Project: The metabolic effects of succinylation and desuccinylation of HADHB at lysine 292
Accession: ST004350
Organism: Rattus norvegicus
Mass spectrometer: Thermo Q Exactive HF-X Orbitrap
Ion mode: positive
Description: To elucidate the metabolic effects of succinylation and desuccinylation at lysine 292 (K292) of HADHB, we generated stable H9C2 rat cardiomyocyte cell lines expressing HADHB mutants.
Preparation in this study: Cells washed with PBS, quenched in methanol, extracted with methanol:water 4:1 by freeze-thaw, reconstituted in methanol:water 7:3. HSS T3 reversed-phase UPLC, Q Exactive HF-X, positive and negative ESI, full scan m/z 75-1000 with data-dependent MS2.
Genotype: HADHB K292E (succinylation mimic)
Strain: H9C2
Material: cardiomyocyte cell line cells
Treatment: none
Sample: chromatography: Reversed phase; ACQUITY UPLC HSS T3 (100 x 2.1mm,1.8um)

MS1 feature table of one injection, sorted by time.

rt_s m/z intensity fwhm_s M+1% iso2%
70 87.1035 3.3e6 6 - -
70 198.0879 3.0e6 7 - -
71 113.0397 5.7e6 5 - -
72 193.0681 6.9e6 5 - -
72 385.1299 4.6e6 7 - -
72 131.0535 2.1e6 9 - -
72 137.1323 3.8e6 5 - -
72 296.0245 2.4e6 4 - -
73 161.1275 9.1e6 7 - -
73 140.1433 8.7e6 6 - -
73 92.1348 7.9e6 7 - -
73 382.8662 7.3e6 4 - -
73 219.1427 6.3e6 13 - -
73 294.2284 4.5e6 4 - -
73 240.9255 3.9e6 4 - -
73 132.4989 3.6e6 7 - -
73 261.1442 3.2e6 5 - -
74 132.1204 7.8e6 3 - -
74 294.1554 4.4e6 11 - -
74 183.1095 3.9e6 4 - -
74 173.1287 3.4e6 6 - -
74 148.0039 2.2e6 5 - -
75 176.0664 6.9e6 6 - -
75 291.0703 4.0e6 8 - -
75 146.0812 2.3e6 30 - -
75 195.0649 4.7e6 102 - -
75 269.0879 2.7e6 9 - -
75 157.1415 2.3e6 12 - -
75 658.8902 1.6e6 12 - -
76 276.1444 3.3e6 10 - -
76 82.9456 3.1e6 12 - -
76 223.0642 2.5e6 66 - -
76 195.1000 1.7e6 8 - -
77 239.1617 3.9e6 26 - -
77 104.0710 2.8e6 37 - -
77 229.0992 2.8e6 6 - -
77 271.0749 2.5e6 7 - -
77 310.0877 2.1e6 4 - -
77 446.1201 1.9e6 14 - -
77 234.9571 3.9e6 30 - -
